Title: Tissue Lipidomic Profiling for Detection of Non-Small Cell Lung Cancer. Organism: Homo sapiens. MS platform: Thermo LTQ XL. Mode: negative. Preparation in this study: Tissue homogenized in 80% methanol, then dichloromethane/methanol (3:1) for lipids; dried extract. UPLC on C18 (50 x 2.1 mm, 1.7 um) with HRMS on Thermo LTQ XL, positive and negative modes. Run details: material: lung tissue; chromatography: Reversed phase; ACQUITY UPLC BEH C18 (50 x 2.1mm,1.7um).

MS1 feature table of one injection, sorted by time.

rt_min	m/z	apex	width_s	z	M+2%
0.51	186.038	7.6e5	8	-	-
0.51	304.003	7.0e5	8	-	-
0.51	260.999	6.6e5	7	-	-
0.51	468.898	6.3e5	5	-	-
0.51	186.045	6.2e5	9	-	-
0.51	145.097	5.6e5	16	-	-
0.51	119.034	5.6e5	10	-	-
0.51	275.959	5.5e5	9	-	-
0.51	284.019	5.4e5	6	-	-
0.51	140.010	5.1e5	7	-	-
0.51	267.987	5.1e5	8	-	-
0.51	116.071	5.0e5	7	-	-
0.51	315.025	4.7e5	6	-	-
0.51	187.097	4.7e5	10	-	-
0.51	174.088	4.6e5	9	-	-
0.51	258.060	4.5e5	6	-	-
0.51	199.033	3.8e5	9	-	-
0.51	187.108	3.6e5	8	-	-
0.51	232.059	3.5e5	6	-	-
0.51	240.994	3.4e5	6	-	-
0.51	227.003	2.4e5	5	-	-
0.53	128.958	9.5e5	6	-	-
0.53	104.034	8.6e5	8	-	-
0.53	214.033	7.7e5	9	-	-
0.53	148.043	7.7e5	8	-	-
0.53	172.985	7.1e5	6	-	-
0.53	248.054	6.2e5	9	-	-
0.53	257.076	5.3e5	5	-	-
0.53	142.998	5.3e5	9	-	-
0.53	300.048	4.8e5	11	-	-
0.53	190.054	4.7e5	8	-	-
0.53	103.039	4.0e5	7	-	-
0.53	282.085	3.1e5	5	-	-
0.53	212.020	3.0e5	6	-	-
0.53	132.011	2.6e5	6	-	-
0.53	101.023	2.1e5	6	-	-
0.55	242.176	9.8e5	8	-	-
0.55	209.085	8.5e5	7	-	-
0.55	251.989	7.4e5	9	-	-
0.55	121.028	6.4e5	8	-	-
0.55	113.023	3.5e5	10	-	-
0.55	728.404	3.5e5	7	-	-
0.55	156.077	2.2e5	8	-	-
0.55	143.034	2.1e5	7	-	-
0.55	130.050	1.8e5	6	-	-
0.55	371.076	1.6e5	5	-	-
0.57	241.092	1.0e6	9	-	-
0.57	207.102	6.9e5	5	-	-
0.57	313.120	6.9e5	7	-	-
0.57	488.238	5.1e5	6	-	-
0.57	239.092	4.6e5	6	-	-
0.57	277.074	4.2e5	7	-	-
0.57	393.229	4.1e5	5	-	-
0.57	222.050	3.9e5	5	-	-
0.57	152.034	3.9e5	5	-	-
0.57	446.972	3.5e5	5	-	-
0.57	557.191	3.5e5	5	-	-
0.57	343.078	3.4e5	5	-	-
0.57	280.062	3.0e5	5	-	-
0.57	692.124	3.0e5	8	1	-
0.57	166.050	2.9e5	5	-	-
0.57	163.112	2.9e5	5	-	-
0.57	437.199	2.5e5	5	-	-
0.57	266.076	2.4e5	6	-	-
0.57	541.228	2.4e5	5	-	-
0.57	374.255	2.2e5	5	-	-
0.57	158.977	2.1e5	6	-	-
0.57	207.051	1.8e5	124	-	-
0.57	208.106	1.8e5	5	-	-
0.57	498.931	1.7e5	5	-	-
0.57	257.066	1.6e5	3	-	-
0.57	201.135	1.5e5	5	-	-
0.57	295.109	1.2e5	5	-	-
0.58	140.011	7.4e5	10	-	-
0.58	193.087	5.7e5	5	-	-
0.58	448.307	5.3e5	8	1	-
0.58	395.244	5.3e5	6	-	-
0.58	176.043	4.0e5	5	-	-
0.58	509.237	3.5e5	6	-	-
0.58	368.977	2.5e5	3	-	-
0.58	459.204	2.2e5	7	-	-
0.58	442.243	2.2e5	6	-	-
0.58	223.134	2.1e5	6	-	-
0.58	351.218	2.0e5	5	-	-
0.58	530.274	1.9e5	8	-	-
0.58	333.208	1.8e5	6	-	-
0.58	358.260	1.7e5	6	-	-
0.58	313.189	1.2e5	5	-	-
0.60	168.042	1.1e6	15	-	-
0.60	293.176	9.5e5	6	-	-
0.60	335.223	5.6e5	9	1	-
0.60	187.133	3.2e5	6	-	-
0.60	239.129	2.5e5	7	-	-
0.60	386.119	1.7e5	6	-	-
0.60	499.171	1.4e5	7	-	-
0.60	195.138	1.4e5	5	-	-
0.60	581.241	1.4e5	5	-	-
0.60	210.077	1.4e5	6	-	-
0.60	432.297	1.4e5	7	-	-
0.60	456.297	1.4e5	6	-	-
0.60	105.018	1.2e5	7	-	-
0.60	496.179	1.1e5	16	-	-
0.62	239.115	9.2e5	8	1	-
0.62	596.264	6.7e5	5	-	-
0.62	296.068	5.3e5	18	-	-
0.62	311.223	3.8e5	9	-	-
0.62	243.197	3.0e5	7	-	-
0.62	401.123	2.7e5	5	-	-
0.62	213.149	2.4e5	6	-	-
0.62	459.258	2.3e5	13	-	-
0.62	307.152	1.9e5	9	-	-
0.62	430.178	1.8e5	5	-	-
0.62	414.966	1.7e5	5	-	-
0.62	407.170	1.5e5	6	-	-
0.62	360.276	1.5e5	6	-	-
0.62	267.124	1.5e5	5	-	-
0.62	516.275	1.4e5	7	-	-
0.62	239.067	1.4e5	5	-	-
0.62	211.134	1.1e5	6	-	-
0.62	460.972	9.8e4	5	-	-
0.62	669.467	9.5e4	19	-	-
0.62	337.239	9.0e4	7	-	-
0.62	486.269	8.5e4	5	-	-
0.64	297.153	1.1e6	8	1	-
0.64	195.050	7.5e5	17	-	-
0.64	132.867	6.9e5	12	-	-
0.64	222.113	6.1e5	6	-	-
0.64	134.864	4.1e5	43	-	-
0.64	225.186	3.0e5	7	-	-
0.64	518.246	2.9e5	7	-	-
0.64	447.221	2.7e5	12	-	-
0.64	458.313	2.4e5	7	1	-
0.64	387.287	2.3e5	7	-	-
0.64	274.141	2.1e5	16	-	-
0.64	309.208	1.6e5	8	-	-
0.64	165.040	1.4e5	10	-	-
0.64	726.105	1.3e5	8	-	-
0.64	540.352	1.3e5	16	-	-
0.64	208.098	1.1e5	5	-	-
0.64	203.067	1.0e5	8	-	-
0.64	258.154	1.0e5	6	-	-
0.64	271.192	8.5e4	7	-	-
0.64	469.315	8.4e4	21	-	-
0.64	360.190	8.3e4	12	-	-
0.64	488.163	8.3e4	9	-	-
0.64	542.294	8.2e4	10	-	-
0.64	412.307	8.0e4	7	-	-
0.64	473.310	7.9e4	14	-	-
0.64	166.516	7.9e4	6	-	-
0.66	612.958	3.1e5	8	-	-
0.66	269.212	3.0e5	8	-	-
0.66	115.002	2.3e5	17	-	-
0.66	239.165	2.3e5	6	-	-
0.66	383.177	1.5e5	7	-	-
0.66	295.084	1.4e5	16	-	-
0.66	520.244	1.3e5	5	-	-
0.66	269.046	1.1e5	6	-	-
0.66	464.963	8.8e4	5	-	-
0.66	189.051	7.8e4	10	-	-
0.68	644.013	4.7e5	8	1	81
0.68	315.254	2.9e5	7	-	-
0.68	643.290	2.8e5	9	1	-
0.68	215.165	2.2e5	9	-	-
0.68	325.095	2.2e5	14	-	-
0.68	505.258	1.9e5	7	-	-
0.68	607.265	1.7e5	7	-	-
0.68	484.329	1.7e5	7	-	-
0.68	211.083	1.4e5	12	-	-
0.68	259.141	1.3e5	13	-	-
0.68	147.029	1.2e5	15	-	-
0.68	296.137	1.1e5	12	-	-
0.68	682.055	9.6e4	6	-	-
0.68	170.832	8.9e4	17	-	-
0.68	323.169	8.6e4	6	-	-
0.68	845.514	8.6e4	8	-	-
0.68	202.119	8.4e4	12	-	-
0.70	568.269	1.1e6	8	1	-
0.70	233.155	6.4e5	8	1	-
0.70	158.978	6.0e5	13	1	17
0.70	227.201	2.8e5	7	-	-
0.70	256.192	2.6e5	7	-	-
0.70	466.124	2.4e5	13	-	-
0.70	285.207	1.4e5	13	-	-
0.70	275.169	1.0e5	6	-	-
0.70	586.316	9.5e4	7	-	-
0.70	429.302	9.3e4	7	-	-
0.70	130.983	9.2e4	15	-	-
0.70	247.170	8.5e4	7	-	-
0.70	277.218	8.5e4	6	-	-
0.72	295.228	9.8e5	8	1	-
0.72	343.228	4.8e5	8	1	-
0.72	317.213	3.6e5	8	1	-
0.72	498.263	3.1e5	7	-	-
0.72	494.253	1.4e5	6	-	-
0.72	474.147	1.3e5	14	-	-
0.72	160.051	1.3e5	89	-	-
0.72	509.335	1.2e5	7	-	-
0.72	301.218	1.1e5	8	-	-
0.72	603.348	7.6e4	7	-	-
0.74	531.273	1.1e6	8	1	-
0.74	481.258	4.0e5	8	-	-
0.74	253.217	3.2e5	8	-	-
0.74	651.291	9.3e4	6	-	-
0.74	415.318	7.8e4	5	-	-
0.76	397.227	1.1e6	8	1	-
0.76	271.228	6.8e5	8	1	-
0.76	570.285	5.5e5	8	-	-
0.76	460.329	5.2e5	8	1	-
0.76	512.300	5.1e5	8	1	-
0.76	241.181	2.9e5	8	-	-
0.76	506.334	2.5e5	8	1	-
0.76	136.862	2.3e5	25	-	-
0.76	345.244	1.9e5	8	1	-
0.76	645.306	1.6e5	8	-	-
0.76	529.306	1.4e5	7	-	-
0.76	322.083	1.1e5	17	-	-
0.76	378.286	8.1e4	7	-	-
0.76	299.223	8.0e4	12	-	-
0.76	503.067	7.9e4	5	-	-
0.76	410.238	7.8e4	7	-	-
0.78	546.285	7.3e5	8	1	-
0.78	249.150	6.1e5	7	1	50
0.78	441.253	5.5e5	8	1	-
0.78	485.280	3.7e5	16	1	-
0.78	279.233	3.4e5	10	1	-
0.78	386.238	3.3e5	7	-	-
0.78	612.332	2.9e5	8	1	-
0.78	321.244	2.7e5	8	1	-
0.78	630.388	2.6e5	7	1	-
0.78	468.333	1.5e5	9	-	-
0.78	849.390	1.4e5	8	1	-
0.78	442.318	1.2e5	10	-	-
0.78	573.332	1.1e5	7	-	-
0.80	538.316	8.1e5	8	1	-
0.80	277.145	6.1e5	7	1	-
0.80	486.344	5.2e5	7	1	-
0.80	552.274	4.7e5	6	1	-
0.80	635.297	4.0e5	7	1	-
0.80	267.197	3.2e5	7	-	-
0.80	667.302	2.4e5	9	1	-
0.80	626.958	2.3e5	6	-	-
0.80	303.233	2.0e5	7	-	-
0.80	866.396	1.1e5	6	-	-
0.80	154.998	9.8e4	38	-	-
0.80	163.907	9.1e4	27	-	-
0.80	416.339	7.7e4	6	-	-
0.82	297.244	6.2e5	8	1	-
0.82	286.185	3.7e5	7	-	-
0.82	580.952	2.9e5	7	-	-
0.82	450.263	2.5e5	7	-	-
0.82	475.258	2.2e5	7	-	-
0.82	517.133	1.3e5	7	-	-
0.82	622.309	1.3e5	8	-	-
0.82	504.310	1.2e5	7	-	-
0.82	682.358	1.0e5	7	-	-
0.82	447.253	8.8e4	8	-	-
0.82	365.166	7.6e4	5	-	-
0.83	349.206	7.4e5	8	1	-
0.83	842.396	5.6e5	7	1	13
0.83	533.290	4.2e5	8	1	-
0.83	403.140	2.1e5	8	-	-
0.83	870.391	1.9e5	8	-	-
0.83	433.236	1.8e5	8	-	-
0.83	647.321	1.7e5	7	1	-
0.83	801.406	1.5e5	7	1	-
0.83	323.259	1.4e5	7	-	-
0.83	289.181	1.4e5	7	-	-
0.83	109.039	1.2e5	44	-	-
0.83	614.348	1.1e5	8	-	-
0.83	819.397	1.1e5	8	-	-
0.83	515.135	1.0e5	7	-	-
0.83	653.303	8.1e4	12	-	-
0.85	526.295	1.0e6	10	1	-
0.85	323.079	3.7e5	17	-	-
0.85	135.030	2.7e5	6	-	-
0.85	526.315	2.1e5	8	1	-
0.85	347.260	2.0e5	6	-	-
0.85	401.143	1.9e5	8	-	-
0.85	395.244	1.8e5	8	-	-
0.85	778.943	1.8e5	7	-	-
0.85	554.289	1.7e5	9	-	-
0.85	415.227	1.7e5	7	-	-
0.85	461.268	1.2e5	7	-	-
0.85	385.116	1.2e5	17	-	-
0.85	818.396	1.1e5	7	-	-
0.85	374.328	8.5e4	6	-	-
0.87	496.269	7.2e5	8	1	-
0.87	362.238	5.9e5	7	1	-
0.87	477.247	5.4e5	8	1	-
0.87	559.305	3.2e5	8	1	-
0.87	785.410	2.2e5	8	1	-
0.87	504.275	2.2e5	7	-	-
0.87	293.212	1.5e5	9	-	-
0.87	512.359	8.6e4	8	-	-
0.87	176.961	8.5e4	43	-	-
0.87	707.397	8.5e4	10	-	-
0.87	287.223	7.8e4	12	-	-
0.89	681.317	3.1e5	8	1	-
0.89	590.347	2.9e5	7	-	-
0.89	293.069	1.1e5	16	-	-
0.89	679.323	1.1e5	6	-	-
0.89	498.355	9.5e4	7	-	-
0.89	174.012	9.4e4	20	-	-
0.89	676.954	9.4e4	5	-	-
0.89	469.022	9.1e4	13	-	-
0.91	255.233	9.8e5	8	1	-
0.91	388.253	8.2e5	7	1	-
0.91	444.334	5.9e5	8	1	-
0.91	825.390	2.5e5	7	1	-
0.91	269.212	2.4e5	12	-	-
0.91	503.263	1.8e5	7	-	-
0.91	400.344	1.6e5	6	-	-
0.91	284.223	1.6e5	7	-	-
0.93	381.232	9.6e5	7	1	-
0.93	851.406	4.4e5	8	1	11
0.93	502.295	3.9e5	7	1	-
0.93	144.102	1.9e5	10	-	-
0.93	300.201	1.5e5	9	-	-
0.93	333.221	1.3e5	7	-	-
0.93	655.363	1.1e5	5	-	-
0.93	816.423	8.6e4	7	1	-
0.93	147.019	7.9e4	42	-	-
0.95	473.283	1.0e6	7	1	-
0.95	281.249	7.5e5	8	1	-
0.95	616.321	2.7e5	9	1	-
0.95	695.341	2.6e5	9	1	-
0.95	283.111	2.4e5	7	-	-
0.95	135.030	1.9e5	6	-	-
0.95	643.339	1.6e5	10	1	-
0.95	188.092	1.4e5	8	-	-
0.95	737.353	1.4e5	9	1	-
0.95	417.135	1.1e5	6	-	-
0.95	626.347	1.0e5	21	-	-
0.95	548.300	9.1e4	8	-	-
0.95	898.588	8.0e4	7	-	-
0.97	146.024	5.1e5	35	-	-
0.97	470.349	5.1e5	7	1	-
0.97	425.258	4.6e5	7	1	-
0.97	295.228	4.1e5	9	1	-
0.97	469.284	2.3e5	7	1	-
0.97	634.374	1.3e5	5	-	-
0.97	163.003	1.0e5	49	-	-
0.97	426.360	1.0e5	5	-	-
0.97	191.107	1.0e5	30	-	-
0.97	443.350	9.3e4	6	-	-
0.97	762.421	7.7e4	13	-	-
0.99	460.284	4.3e5	8	1	-
0.99	694.336	3.5e5	8	-	-
0.99	488.360	2.8e5	8	1	-
0.99	535.305	2.2e5	8	-	-
0.99	409.237	1.9e5	8	-	-
0.99	580.344	1.3e5	7	-	-
0.99	568.326	1.2e5	8	-	-
0.99	301.239	1.0e5	14	-	-
0.99	307.265	1.0e5	7	-	-
0.99	624.352	9.8e4	10	-	-
0.99	704.380	9.2e4	13	-	-
0.99	648.353	9.1e4	10	-	-
0.99	888.452	7.7e4	9	-	-
1.01	608.319	6.5e5	8	1	-
1.01	1035.665	4.7e5	6	1	14
1.01	653.407	3.9e5	8	1	-
1.01	423.252	3.8e5	8	1	-
1.01	435.252	2.9e5	10	1	-
1.01	592.302	1.6e5	8	-	-
1.01	856.462	1.3e5	21	1	-
1.01	135.084	1.2e5	7	-	-
1.01	670.290	1.1e5	7	-	-
1.01	635.342	1.1e5	10	1	-
1.01	132.019	1.1e5	30	-	-
1.01	618.318	1.1e5	12	-	-
1.01	870.426	1.1e5	8	-	-
1.01	141.020	1.0e5	24	-	-
1.01	664.327	9.4e4	6	-	-
1.01	744.410	8.5e4	13	-	-
1.01	746.425	8.5e4	14	-	-
1.03	449.268	5.1e5	9	-	-
1.03	584.358	4.7e5	8	1	-
1.03	769.415	4.6e5	6	1	-
1.03	585.305	3.2e5	8	1	-
1.03	638.368	2.6e5	8	1	-
1.03	608.357	2.1e5	12	1	-
1.03	701.429	2.0e5	5	-	-
1.03	514.375	1.5e5	7	-	-
1.03	532.299	1.4e5	7	-	-
1.03	634.334	1.4e5	12	-	-
1.03	496.365	1.3e5	7	-	-
1.03	662.368	1.1e5	10	-	-
1.03	700.384	1.0e5	7	-	-
1.03	582.340	8.3e4	7	-	-
1.03	690.364	8.3e4	13	-	-
1.03	447.065	7.7e4	10	-	-
1.05	417.242	7.4e5	10	1	-
1.05	655.423	7.3e5	7	1	9
1.05	556.304	4.5e5	8	-	-
1.05	506.325	2.8e5	8	1	-
1.05	947.612	2.6e5	6	1	-
1.05	1061.680	1.6e5	6	-	-
1.05	520.266	1.5e5	8	-	-
1.05	606.342	1.4e5	10	-	-
